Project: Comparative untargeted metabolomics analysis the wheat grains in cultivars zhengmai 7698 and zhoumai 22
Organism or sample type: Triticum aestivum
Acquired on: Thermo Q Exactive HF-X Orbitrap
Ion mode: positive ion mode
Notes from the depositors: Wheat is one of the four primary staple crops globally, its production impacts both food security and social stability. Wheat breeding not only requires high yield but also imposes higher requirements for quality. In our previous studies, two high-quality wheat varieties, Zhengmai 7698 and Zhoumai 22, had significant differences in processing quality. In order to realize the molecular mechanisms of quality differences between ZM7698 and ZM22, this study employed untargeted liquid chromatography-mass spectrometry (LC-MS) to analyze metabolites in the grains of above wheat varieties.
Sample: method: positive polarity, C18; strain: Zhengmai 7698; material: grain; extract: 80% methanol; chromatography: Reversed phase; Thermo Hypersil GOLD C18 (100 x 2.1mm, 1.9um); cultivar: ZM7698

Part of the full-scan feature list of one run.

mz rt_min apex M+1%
165.0548 4.77 9.4e6 9
141.0546 4.77 9.3e6 9
711.1663 4.77 7.3e6 28
109.0287 4.77 6.3e6 -
179.0704 4.77 5.9e6 13
275.1101 4.77 5.9e6 -
967.2745 4.77 5.4e6 63
959.2892 4.77 5.0e6 94
653.6697 4.77 4.9e6 -
325.1128 4.77 4.9e6 -
541.0849 4.77 3.9e6 -
108.0811 4.77 3.7e6 -
638.1978 4.77 3.5e6 97
192.0418 4.78 7.2e6 -
356.0188 4.78 6.6e6 -
303.1073 4.78 4.5e6 -
161.0598 4.78 3.8e6 -
429.1369 4.79 5.2e6 24
171.0653 4.81 2.7e7 9
139.0390 4.81 1.1e7 9
297.0970 4.81 7.0e6 17
482.1868 4.81 6.7e6 21
695.1820 4.81 6.1e6 35
661.1918 4.81 4.9e6 61
237.0760 4.81 3.7e6 -
710.1347 4.81 3.6e6 -
383.1447 4.81 3.4e6 -
259.1289 4.81 3.4e6 -
170.0574 4.81 3.3e6 -
503.1169 4.81 3.3e6 -
437.1629 4.82 2.6e7 18
348.0890 4.82 1.4e7 27
342.1912 4.82 1.2e7 19
293.1860 4.82 5.6e6 18
287.1102 4.82 5.6e6 13
711.1396 4.82 3.6e6 29
517.1533 4.83 8.5e6 21
449.1629 4.83 4.5e6 -
178.1228 4.84 7.5e6 15
282.1198 4.84 6.0e6 -
125.0391 4.84 4.2e6 -
219.1276 4.86 1.7e7 9
463.1787 4.87 1.4e7 20
592.2351 4.87 3.8e6 31
340.1004 4.87 3.5e6 -
198.0764 4.87 3.4e6 -
215.1393 4.88 5.0e6 -
301.1260 4.90 2.4e7 14
347.0951 4.90 3.6e6 -
327.0501 4.91 5.3e6 -
115.0392 4.91 3.7e6 -
273.0946 4.91 3.5e6 -
118.0865 4.92 2.1e7 -
319.1001 4.92 1.8e7 11
435.2968 4.92 1.8e7 25
284.0855 4.92 5.3e6 -
448.1451 4.92 3.7e6 17
205.9879 4.92 3.5e6 -
118.9792 4.93 2.2e7 3
140.0682 4.93 1.9e7 6
122.0967 4.93 1.3e7 10
136.9896 4.93 1.1e7 -
177.1024 4.93 4.2e6 -
160.0758 4.93 3.7e6 -
513.1617 4.96 8.4e6 21
245.0998 4.97 8.0e6 8
355.1001 4.98 1.7e7 17
351.1085 4.98 9.3e6 13
213.1099 4.98 5.4e6 -
166.0761 4.98 4.5e6 -
391.1212 4.98 4.2e6 -
322.2127 4.99 8.8e6 16
333.1161 4.99 4.3e6 -
511.1460 4.99 4.1e6 28
247.1289 4.99 3.5e6 -
199.1556 5.00 2.2e7 11
315.1052 5.00 1.5e7 13
515.1377 5.00 9.1e6 20
180.0632 5.00 9.0e6 -
119.0732 5.00 3.6e6 -
279.1341 5.00 3.4e6 -
188.0684 5.01 1.7e7 10
103.0546 5.01 1.4e7 15
131.0493 5.01 1.0e7 11
149.0599 5.01 9.6e6 9
135.0805 5.01 9.5e6 9
109.0652 5.01 7.1e6 -
210.0504 5.01 4.8e6 -
192.0632 5.01 4.6e6 -
118.0654 5.01 4.5e6 -
413.1419 5.01 4.4e6 -
353.0844 5.01 3.6e6 -
266.0112 5.01 3.4e6 -
793.2349 5.02 7.0e6 41
107.0495 5.02 5.2e6 -
545.1481 5.02 5.0e6 19
150.1278 5.02 4.6e6 -
359.1462 5.03 1.2e7 17
328.2232 5.03 8.6e6 17
284.1494 5.03 7.7e6 -
367.1125 5.03 4.4e6 -
287.1103 5.03 4.1e6 -
217.1049 5.04 1.3e7 10
271.1154 5.04 4.8e6 -
221.0924 5.04 4.7e6 -
225.0761 5.04 3.6e6 -
384.1151 5.05 7.2e6 -
382.1711 5.05 4.4e6 -
324.0785 5.06 4.7e6 24
330.1161 5.07 1.7e7 14
496.1418 5.07 1.4e7 23
151.0053 5.07 1.2e7 -
308.1341 5.07 1.1e7 12
202.1076 5.07 9.7e6 8
626.2294 5.07 5.7e6 29
451.1790 5.07 5.0e6 -
128.0708 5.07 4.8e6 -
132.0445 5.07 3.6e6 -
273.1211 5.08 1.6e7 14
251.1392 5.08 1.2e7 15
290.0912 5.08 8.4e6 13
184.0971 5.08 5.9e6 -
264.0821 5.08 4.3e6 -
162.0551 5.08 4.3e6 -
427.1211 5.08 4.0e6 -
547.2895 5.08 4.0e6 35
252.0729 5.09 1.4e7 9
555.3177 5.09 7.1e6 34
185.0421 5.09 6.8e6 -
693.2216 5.09 5.7e6 33
137.0573 5.09 3.4e6 -
303.1052 5.10 1.6e7 12
368.1203 5.10 9.5e6 -
405.1370 5.11 2.1e7 16
130.0976 5.11 1.2e7 -
383.0950 5.12 1.5e7 17
391.1045 5.12 1.1e7 32
235.1443 5.12 8.8e6 16
235.0579 5.12 6.6e6 -
675.2114 5.12 5.5e6 32
355.1138 5.12 4.6e6 19
213.0762 5.12 4.2e6 -
377.0957 5.12 4.1e6 -
383.2290 5.13 1.1e7 22
147.0441 5.13 1.1e7 10
154.0500 5.13 5.0e6 -
230.0426 5.13 4.2e6 -
365.0878 5.14 8.2e6 13
645.2005 5.14 6.7e6 31
270.1651 5.14 6.3e6 37
393.2860 5.14 6.2e6 22
136.1121 5.14 5.7e6 -
273.1347 5.14 4.6e6 -
349.2599 5.14 4.1e6 -
191.0705 5.14 4.1e6 -
375.2393 5.14 3.9e6 -
569.3337 5.15 1.3e7 31
561.3050 5.15 1.1e7 34
335.1238 5.15 5.5e6 22
403.1216 5.15 5.4e6 -
667.2855 5.16 8.9e6 54
667.0346 5.16 6.8e6 108
526.2134 5.16 6.7e6 28
153.0550 5.16 4.7e6 -
243.0864 5.16 4.6e6 -
353.1343 5.16 4.3e6 -
889.0443 5.16 4.0e6 165
547.1429 5.16 4.0e6 26
335.0772 5.16 3.8e6 -
164.0343 5.17 2.2e7 9
261.1311 5.17 2.0e7 11
387.1916 5.17 1.7e7 23
231.1277 5.17 1.3e7 8
265.0685 5.17 1.1e7 10
512.1377 5.17 8.9e6 23
265.1549 5.17 8.5e6 18
476.1339 5.18 1.1e7 19
339.1073 5.18 7.1e6 -
528.1673 5.18 6.7e6 24
825.2427 5.18 5.2e6 37
229.1549 5.19 2.1e7 13
298.0971 5.19 1.7e7 13
541.1531 5.19 9.3e6 -
136.0619 5.19 6.7e6 -
638.7747 5.19 5.4e6 44
227.0528 5.19 5.1e6 -
324.1055 5.19 4.8e6 -
638.5239 5.19 4.4e6 87
499.1425 5.19 4.3e6 24
158.0966 5.20 2.1e7 12
425.1055 5.20 4.9e6 -
189.1235 5.20 3.7e6 -
474.1180 5.21 9.9e6 -
157.0835 5.21 8.0e6 -
411.0899 5.21 7.3e6 24
375.1161 5.21 7.2e6 22
121.0286 5.21 4.8e6 -
257.0898 5.22 7.1e6 -
873.1443 5.22 5.5e6 -
475.1203 5.22 5.4e6 -
